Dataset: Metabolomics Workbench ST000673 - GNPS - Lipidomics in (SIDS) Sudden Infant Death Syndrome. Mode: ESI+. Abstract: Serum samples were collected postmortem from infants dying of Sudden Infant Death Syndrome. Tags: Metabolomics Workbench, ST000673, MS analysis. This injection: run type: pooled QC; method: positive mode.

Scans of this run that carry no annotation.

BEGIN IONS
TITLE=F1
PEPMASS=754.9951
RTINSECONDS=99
754.9869 252
519.3194 77
518.3201 999
497.3415 65
496.3381 714
478.3289 59
459.2460 189
184.0726 65
104.1071 41
END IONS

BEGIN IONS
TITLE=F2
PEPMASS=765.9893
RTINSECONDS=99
765.9856 196
519.3254 92
518.3205 999
459.2449 243
104.1065 23
END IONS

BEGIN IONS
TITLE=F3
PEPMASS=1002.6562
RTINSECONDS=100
1002.6533 999
999.4336 10
992.6720 66
991.6682 410
754.9894 10
599.4351 9
518.3203 84
510.3595 10
496.3388 125
478.3259 11
459.2461 14
184.0726 9
END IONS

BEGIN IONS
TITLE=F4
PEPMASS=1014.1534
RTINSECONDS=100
1014.1518 785
519.3232 472
518.3188 999
496.3385 25
460.2517 70
459.2465 233
104.1078 32
END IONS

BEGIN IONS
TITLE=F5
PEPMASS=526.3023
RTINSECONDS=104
526.3043 999
518.3162 119
509.4416 79
509.4123 595
509.3914 413
508.3517 353
483.2645 115
341.1857 241
327.2074 189
187.0796 71
186.0740 154
185.0761 178
184.0700 284
177.1018 70
133.0853 161
105.1052 71
104.1070 157
89.0579 74
END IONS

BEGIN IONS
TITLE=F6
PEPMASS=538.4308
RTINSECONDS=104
521.4185 999
521.2613 84
521.2383 57
520.4294 46
503.4045 967
496.3419 67
485.4192 58
485.3939 185
467.3900 240
465.1803 239
419.3913 48
407.3047 64
405.3720 67
391.3473 293
387.3220 86
355.2113 50
279.2334 64
259.0140 225
END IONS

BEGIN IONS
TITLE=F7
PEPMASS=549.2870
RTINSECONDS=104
549.2855 999
532.2059 37
518.8199 18
493.2338 30
493.2082 24
467.2313 6
450.3911 23
437.1878 22
435.1707 22
185.0843 36
184.0710 72
143.1496 10
125.0022 18
124.9904 9
119.0835 9
104.1084 23
59.0625 115
END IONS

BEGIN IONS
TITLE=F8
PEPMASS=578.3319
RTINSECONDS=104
578.3336 999
561.2825 40
560.4743 60
543.2607 64
526.2953 36
520.3488 87
520.3278 64
519.2643 31
518.3182 272
518.2568 36
462.2792 39
459.2473 72
457.1980 63
435.1774 26
433.1624 28
377.0807 25
104.1063 84
88.1156 45
END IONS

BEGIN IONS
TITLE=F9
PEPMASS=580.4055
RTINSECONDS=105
580.4047 230
522.3554 999
504.3463 59
184.0733 150
104.1072 22
END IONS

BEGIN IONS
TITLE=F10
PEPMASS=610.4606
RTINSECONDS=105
593.4742 627
575.4654 999
557.4538 408
539.4500 77
523.3594 245
522.3552 43
521.4412 27
481.3574 27
461.3665 30
435.3503 102
419.3490 39
403.3524 67
401.3386 34
389.3392 64
279.2323 93
277.2181 25
265.2151 25
184.0732 34
END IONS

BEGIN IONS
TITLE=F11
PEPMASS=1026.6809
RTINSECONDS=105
1013.6575 820
1013.6171 21
1013.6051 106
789.0082 74
546.3534 46
544.3336 720
534.2795 77
532.3459 46
530.3166 61
524.3804 46
522.3591 189
519.3232 60
518.3250 999
496.3364 288
486.2726 44
485.2653 130
459.2441 138
313.2698 35
END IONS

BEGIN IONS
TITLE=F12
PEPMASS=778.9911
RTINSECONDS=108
778.9914 549
719.3896 21
545.3463 61
544.3373 605
522.3511 34
519.3242 69
518.3217 999
496.3455 23
485.2641 147
459.2482 198
219.1743 23
104.1073 46
END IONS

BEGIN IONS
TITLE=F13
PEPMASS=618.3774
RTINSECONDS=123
618.3738 999
616.4349 6
531.2751 88
411.1802 8
397.2019 15
307.1157 5
263.1263 8
133.0648 6
119.0860 21
88.1140 246
88.0781 16
END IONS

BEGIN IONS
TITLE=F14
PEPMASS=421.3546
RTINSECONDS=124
421.3556 999
403.3549 203
377.2262 56
326.0480 156
321.1594 103
320.1990 52
312.2384 76
239.1520 716
238.1576 67
177.1144 96
151.0915 35
133.0858 294
89.0624 122
END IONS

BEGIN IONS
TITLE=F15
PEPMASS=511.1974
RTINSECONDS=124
511.1989 336
493.3485 541
455.1377 179
434.2734 28
328.2933 56
185.0763 299
184.0734 999
124.9998 62
105.1111 63
104.1077 205
86.0975 42
END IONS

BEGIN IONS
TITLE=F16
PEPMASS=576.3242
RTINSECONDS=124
576.3267 999
531.2737 351
433.1536 13
411.1826 27
397.2010 54
307.1168 14
263.1270 50
235.1499 10
133.0646 28
119.0857 137
88.1134 164
END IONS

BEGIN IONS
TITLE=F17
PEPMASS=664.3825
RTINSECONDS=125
664.3837 999
647.3611 988
591.2979 85
573.2838 47
535.2338 213
533.3407 30
532.3366 84
517.2149 146
471.2383 39
407.2563 29
399.1847 57
295.1146 65
265.1057 39
259.1630 29
219.1717 56
184.0754 79
132.1412 27
105.0733 51
END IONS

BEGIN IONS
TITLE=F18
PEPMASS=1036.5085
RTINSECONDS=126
1036.5092 297
548.3007 440
531.2737 999
506.3612 37
411.1808 32
397.2012 63
307.1177 23
119.0857 40
END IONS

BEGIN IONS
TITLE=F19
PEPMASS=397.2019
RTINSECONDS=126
397.1977 881
380.2899 33
356.2202 174
355.2246 42
315.1693 88
296.1984 999
295.1942 325
287.1330 24
279.2159 33
263.1301 75
135.0818 23
133.0663 32
119.0862 409
117.0691 24
107.0889 46
END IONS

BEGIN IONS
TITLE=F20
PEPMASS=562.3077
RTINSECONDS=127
562.3043 999
545.4313 17
545.4088 37
545.2976 20
531.2712 95
527.4079 45
527.3885 17
502.2529 34
481.3997 21
461.2903 37
452.1767 22
452.1490 18
441.1992 32
433.1431 49
411.1783 19
263.1275 29
119.0880 46
74.0994 111
END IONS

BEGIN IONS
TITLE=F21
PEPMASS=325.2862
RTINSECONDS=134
325.2840 999
308.2595 185
308.1658 36
284.2914 17
226.1732 23
223.1027 15
208.1694 306
198.1844 29
192.1788 21
181.0587 21
180.1734 153
177.1600 21
138.1265 18
123.1178 34
121.0974 23
100.1136 31
98.0952 20
69.0732 17
END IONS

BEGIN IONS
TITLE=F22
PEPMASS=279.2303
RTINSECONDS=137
279.2325 182
223.1692 26
223.0943 22
219.0547 56
219.0174 59
205.0864 91
201.0458 432
183.0372 39
173.0508 41
171.0361 27
159.0323 103
158.9957 287
149.0232 999
121.1021 32
121.0291 33
98.9762 287
95.0853 23
88.1134 51
END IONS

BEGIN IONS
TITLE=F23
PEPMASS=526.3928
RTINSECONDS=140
509.4158 31
509.1888 53
508.3671 191
453.1318 25
449.2965 22
343.3135 26
327.2042 46
186.0776 312
185.0757 419
184.0732 999
124.9999 45
104.1082 38
END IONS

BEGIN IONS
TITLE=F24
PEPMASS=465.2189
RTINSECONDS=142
465.2212 254
405.2278 48
405.2086 41
403.2096 54
364.2607 40
361.2016 97
331.1432 999
313.1337 96
293.3046 56
281.1093 59
237.1647 156
236.1343 37
235.1481 925
225.0624 82
223.1484 155
220.1255 363
197.0746 56
131.0867 58
END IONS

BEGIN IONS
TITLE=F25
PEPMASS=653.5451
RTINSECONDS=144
653.5446 999
651.4590 8
636.2961 42
633.4451 6
593.5002 6
580.2381 5
580.2201 8
524.3770 16
371.2276 65
184.0720 13
59.0636 105
END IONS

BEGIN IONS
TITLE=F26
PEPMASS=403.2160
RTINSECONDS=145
403.2112 999
385.3311 29
362.2323 35
343.2038 21
343.1941 41
321.2085 775
225.1206 22
END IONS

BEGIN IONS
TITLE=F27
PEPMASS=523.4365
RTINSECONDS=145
523.4311 999
506.3545 85
505.4294 599
505.3457 283
487.4202 152
487.4008 76
469.4000 142
463.2329 67
403.2131 630
389.3394 54
345.2836 96
279.2376 69
185.0745 166
184.0737 526
147.1154 63
104.1073 100
86.1021 45
59.0641 90
END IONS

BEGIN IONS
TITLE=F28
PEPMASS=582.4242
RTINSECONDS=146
582.4208 134
524.3703 999
506.3606 76
184.0732 105
104.1080 21
END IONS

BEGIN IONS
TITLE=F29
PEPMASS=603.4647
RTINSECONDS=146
603.4670 858
321.2094 999
END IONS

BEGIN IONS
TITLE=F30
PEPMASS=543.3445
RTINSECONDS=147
543.3441 999
541.6036 9
513.8105 59
506.3568 114
506.2960 16
504.8014 13
503.2408 12
459.2176 22
447.2843 10
447.2186 13
403.1988 9
341.3049 28
323.2267 9
316.9451 13
240.0980 10
184.0718 9
162.9460 18
104.1075 69
END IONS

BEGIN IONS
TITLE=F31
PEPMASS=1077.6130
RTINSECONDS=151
1077.6199 441
547.3553 692
546.3503 999
524.3701 27
488.2821 34
487.2767 65
END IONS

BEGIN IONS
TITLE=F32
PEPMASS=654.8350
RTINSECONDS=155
638.3079 999
637.3045 620
582.2463 334
581.2429 309
526.1838 72
525.1800 90
393.0871 32
337.0240 32
END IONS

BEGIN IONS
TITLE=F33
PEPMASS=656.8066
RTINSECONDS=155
656.8091 287
654.3325 118
648.2939 40
640.3130 592
639.3103 719
638.3107 84
637.3047 999
584.2508 160
583.2488 301
582.2449 68
581.2413 300
528.1918 29
527.1863 63
526.1799 28
525.1814 62
393.0866 24
337.0230 23
END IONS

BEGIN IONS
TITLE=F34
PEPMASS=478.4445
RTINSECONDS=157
478.4475 999
461.3686 82
461.2985 61
460.3955 61
443.3546 220
442.3760 40
415.3542 145
397.2964 57
251.1900 30
131.0886 22
88.1137 747
88.0747 27
END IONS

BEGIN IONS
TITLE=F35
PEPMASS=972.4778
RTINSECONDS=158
972.4807 238
655.3350 41
654.3317 332
638.3094 122
637.3040 999
581.2424 157
525.1803 24
END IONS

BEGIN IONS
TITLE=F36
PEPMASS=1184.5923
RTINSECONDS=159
1184.5967 501
654.3326 50
637.3055 135
548.2972 92
531.2736 999
411.1800 30
397.1988 63
119.0860 28
END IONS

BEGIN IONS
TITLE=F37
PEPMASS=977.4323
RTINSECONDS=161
977.4423 555
941.4525 78
915.5305 102
915.4407 102
696.3932 134
695.3609 268
659.2911 999
637.3037 64
631.3893 85
619.4836 84
581.2438 510
572.3675 142
569.2312 61
553.2444 333
547.3520 104
447.3671 54
447.3464 63
341.2710 242
END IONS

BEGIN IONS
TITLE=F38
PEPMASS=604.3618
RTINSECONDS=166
604.3638 999
587.4174 9
569.4469 9
546.3526 70
544.3651 20
531.2743 129
487.2767 37
411.1783 8
397.1928 17
324.2829 36
323.2764 45
305.2753 8
263.1405 6
263.1232 8
133.0679 8
119.0874 27
88.1126 7
74.0984 193
END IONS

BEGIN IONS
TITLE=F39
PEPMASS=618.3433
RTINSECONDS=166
531.2739 405
397.2014 53
340.2537 35
339.2501 29
338.2375 52
337.2359 57
263.1265 36
133.0642 22
119.0859 78
88.1137 999
88.0767 76
END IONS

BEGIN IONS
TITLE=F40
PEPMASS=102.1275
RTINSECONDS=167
102.1298 999
74.0992 67
72.0838 24
60.0846 178
60.0485 642
58.0690 84
END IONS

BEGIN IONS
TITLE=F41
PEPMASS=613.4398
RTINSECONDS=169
613.4395 999
596.4968 353
578.4854 400
560.4717 133
553.2517 103
540.3157 23
484.2470 41
406.3787 98
405.3709 35
392.3672 27
376.3727 21
316.2570 65
315.2530 73
298.2484 69
297.2454 72
280.2347 109
279.2311 137
219.1733 88
END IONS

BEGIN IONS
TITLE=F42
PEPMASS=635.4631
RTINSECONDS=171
635.4602 999
617.4478 16
599.4863 10
579.2319 14
562.4061 8
553.2596 39
532.2719 24
355.2164 127
353.1915 6
337.2028 12
97.0760 6
59.0636 18
END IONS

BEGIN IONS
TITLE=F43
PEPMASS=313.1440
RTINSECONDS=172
313.1476 664
295.2251 54
295.2053 31
271.9449 127
205.1061 52
205.0851 204
149.0224 999
91.0553 734
59.0616 21
END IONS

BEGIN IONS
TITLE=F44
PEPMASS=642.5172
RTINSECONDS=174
642.5098 999
640.4568 15
625.5413 27
625.4880 161
625.2683 22
606.3302 11
589.5075 28
560.3821 23
522.3796 87
415.2611 20
362.2374 24
361.2325 16
317.2717 24
299.2946 36
281.2477 43
263.2405 13
177.1143 20
133.0871 43
END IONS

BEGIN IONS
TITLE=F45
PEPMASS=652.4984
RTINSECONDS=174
652.4972 999
635.4722 165
635.2845 63
592.4335 13
579.2261 12
309.2780 452
184.0781 10
END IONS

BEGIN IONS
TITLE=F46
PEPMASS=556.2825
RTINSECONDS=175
539.2548 999
483.1908 96
373.1002 35
371.2259 27
357.0722 34
231.0796 52
175.0150 39
159.0816 193
107.0496 22
END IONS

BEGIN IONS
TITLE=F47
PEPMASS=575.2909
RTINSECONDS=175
575.2965 284
557.4567 291
539.4442 33
521.4348 33
507.2184 24
493.3535 48
455.2714 31
433.1530 999
425.3483 37
389.3253 28
377.0916 246
335.1793 216
321.0282 92
279.1117 128
271.2059 80
223.0464 32
215.1467 42
213.1675 32
END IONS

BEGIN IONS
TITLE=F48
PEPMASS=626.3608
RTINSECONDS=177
626.3604 999
609.4933 18
609.3987 273
609.2730 34
591.5197 7
573.4925 28
566.3442 7
553.2557 9
539.2672 14
433.3679 255
428.1751 6
415.3506 25
283.2595 6
257.2453 6
167.0708 42
88.1134 182
88.0754 9
END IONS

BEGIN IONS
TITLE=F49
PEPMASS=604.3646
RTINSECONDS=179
604.3604 999
587.4716 10
587.3227 136
586.4833 8
546.3577 45
545.2653 12
544.3696 30
531.2712 158
487.2885 11
436.1643 26
435.1759 10
411.1906 8
324.2796 31
323.2802 32
133.0668 8
119.0883 22
88.1145 12
74.0986 191
END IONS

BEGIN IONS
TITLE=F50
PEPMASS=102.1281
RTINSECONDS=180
102.1294 999
84.0834 18
74.0985 63
72.0833 24
60.0835 162
60.0477 550
58.0678 97
END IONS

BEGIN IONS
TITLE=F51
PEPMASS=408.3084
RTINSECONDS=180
408.3072 999
406.2954 164
391.3403 98
391.2938 101
391.2765 92
362.3025 178
334.3038 41
266.1724 264
250.1766 739
249.1698 48
248.1612 43
222.1815 49
221.1741 507
206.1498 53
195.1199 56
149.0225 263
94.0263 39
81.0186 64
END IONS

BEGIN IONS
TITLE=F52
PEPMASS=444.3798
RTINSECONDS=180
444.3780 999
427.3822 49
427.3063 33
427.2844 20
427.2305 13
409.3701 51
408.3856 19
395.3130 25
391.3550 47
381.3600 56
363.3621 87
324.2295 51
293.2755 27
269.2042 21
185.1195 32
83.0851 14
59.0637 541
END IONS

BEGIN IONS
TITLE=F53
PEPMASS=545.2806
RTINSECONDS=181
545.2794 443
435.1689 999
379.1043 135
321.2437 28
229.0019 380
183.0411 151
165.0320 31
END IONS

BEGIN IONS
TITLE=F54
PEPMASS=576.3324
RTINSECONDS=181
576.3310 661
558.4720 39
558.4172 21
540.4543 49
535.2444 24
531.2742 999
411.1761 95
397.2040 121
263.1280 159
184.0706 20
135.0814 42
133.0646 62
119.0866 291
END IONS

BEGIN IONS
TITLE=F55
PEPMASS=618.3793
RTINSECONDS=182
618.3730 999
583.4572 10
573.3300 24
559.1564 12
558.1113 19
531.2709 151
435.1694 54
411.1813 11
397.1995 21
338.2344 48
337.2341 52
263.1361 9
263.1253 11
161.1320 19
133.0620 12
119.0865 26
88.1132 336
88.0793 44
END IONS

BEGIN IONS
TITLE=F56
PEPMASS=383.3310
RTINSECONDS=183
383.3304 628
341.2366 25
323.2255 999
END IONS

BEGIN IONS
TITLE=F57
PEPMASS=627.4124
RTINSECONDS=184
610.4669 277
610.4235 241
610.3965 530
609.4783 227
609.4403 141
595.4401 140
591.3826 87
567.3793 187
434.3924 179
434.3723 271
433.4048 89
433.3760 94
432.4037 84
432.3855 92
219.1740 999
166.0876 101
165.0860 195
59.0616 128
END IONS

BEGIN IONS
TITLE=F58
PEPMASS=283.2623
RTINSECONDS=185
283.2611 999
265.2507 293
247.2441 670
242.0018 88
227.0868 84
222.1256 113
177.1591 189
171.0238 306
162.9867 109
114.9637 696
102.9716 96
97.1032 242
93.0713 256
71.0880 96
69.0797 126
59.0669 109
57.0729 179
55.0586 98
END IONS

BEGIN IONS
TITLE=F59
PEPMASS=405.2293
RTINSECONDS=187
405.2274 525
364.2544 132
341.2352 39
323.2266 999
END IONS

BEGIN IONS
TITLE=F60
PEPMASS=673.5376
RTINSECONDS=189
673.5317 675
613.5031 60
389.2623 81
367.2809 183
329.2416 999
END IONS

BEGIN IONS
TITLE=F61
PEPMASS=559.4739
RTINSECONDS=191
559.4714 999
542.4351 20
542.3841 13
542.3611 13
541.4669 66
541.4453 13
523.4415 39
523.3624 6
500.3101 35
499.2949 32
499.2823 25
499.2500 19
431.3893 12
337.2049 16
249.1892 18
243.0206 22
225.1936 13
END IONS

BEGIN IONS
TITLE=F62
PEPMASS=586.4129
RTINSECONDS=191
586.4052 401
569.4772 87
569.3824 999
533.4932 26
317.2705 20
302.3056 39
297.2415 36
289.2525 70
281.1430 26
279.2271 24
273.2577 92
189.1629 28
135.0804 37
133.0992 25
119.0853 172
END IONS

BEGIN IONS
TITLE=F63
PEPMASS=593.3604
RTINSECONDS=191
593.3595 999
576.4663 149
576.3411 75
575.4818 25
575.4631 48
558.4606 165
540.4552 27
475.2938 112
463.3932 34
419.2320 155
363.1725 211
339.2618 63
339.2455 43
307.1038 33
280.2392 103
279.2361 72
277.2153 32
251.0482 43
END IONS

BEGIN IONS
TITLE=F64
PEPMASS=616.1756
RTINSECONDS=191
616.1766 999
599.5241 8
599.4959 12
598.5132 7
581.4988 24
563.4870 14
557.1682 92
496.1964 9
318.2744 17
317.2672 8
299.2612 12
283.2574 6
282.2460 9
281.2517 11
245.2347 6
END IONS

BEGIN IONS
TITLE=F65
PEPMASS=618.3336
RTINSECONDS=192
618.3283 999
556.2060 7
338.2346 18
337.2404 22
273.1044 8
219.1722 63
88.1182 7
END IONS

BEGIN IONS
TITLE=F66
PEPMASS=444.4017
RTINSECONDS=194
427.3091 113
409.3729 179
395.3412 103
384.2537 226
381.3695 171
377.3431 80
363.3624 59
363.3080 61
345.3580 50
324.2321 328
323.2211 150
315.1831 151
311.2943 539
310.2134 578
309.2124 206
100.1133 508
83.0840 48
59.0634 999
END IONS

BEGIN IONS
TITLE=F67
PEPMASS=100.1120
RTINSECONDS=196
100.1144 911
83.1129 30
83.0882 693
59.0611 28
58.0668 25
55.0583 999
53.0426 46
END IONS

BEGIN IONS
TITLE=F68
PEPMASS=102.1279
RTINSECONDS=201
102.1293 999
84.0822 13
74.0983 61
72.0806 22
60.0842 190
60.0481 627
58.0680 92
END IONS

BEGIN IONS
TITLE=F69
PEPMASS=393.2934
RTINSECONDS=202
393.2914 999
375.3644 34
281.1740 98
279.1624 19
263.1564 57
262.1516 28
257.2654 37
169.0366 88
168.0360 75
167.0321 102
151.0284 503
150.0261 563
149.0223 772
END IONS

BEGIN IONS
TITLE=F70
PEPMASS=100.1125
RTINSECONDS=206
100.1148 929
83.0874 873
59.0662 32
58.0675 38
55.0580 999
53.0419 27
END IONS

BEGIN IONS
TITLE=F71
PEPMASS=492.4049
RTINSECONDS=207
475.2961 547
457.3664 31
433.2670 191
432.3294 30
429.3675 40
419.2344 262
363.1729 393
307.1090 182
251.0462 93
163.0157 93
149.0276 42
124.9999 35
102.1289 999
101.1108 74
100.1136 82
86.0963 41
END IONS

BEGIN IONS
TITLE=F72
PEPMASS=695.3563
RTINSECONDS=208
695.3608 999
677.4662 96
657.4291 26
657.3911 34
637.4049 102
635.4655 87
635.4368 45
635.3736 101
633.2106 25
591.3630 24
580.5380 975
413.2563 27
59.0627 41
END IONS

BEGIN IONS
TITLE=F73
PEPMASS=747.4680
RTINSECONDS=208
747.4756 905
730.4510 103
687.3146 62
687.2792 37
674.3715 606
658.4446 45
618.3155 999
600.3293 72
600.2896 69
562.2531 438
544.2551 38
506.1931 443
438.2014 59
414.2740 57
400.1481 47
276.1021 172
184.0761 50
177.0902 166
END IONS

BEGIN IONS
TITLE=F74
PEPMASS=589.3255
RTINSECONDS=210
589.3256 999
587.4943 6
572.3290 14
571.4689 8
371.2569 7
171.1079 6
59.0637 117
END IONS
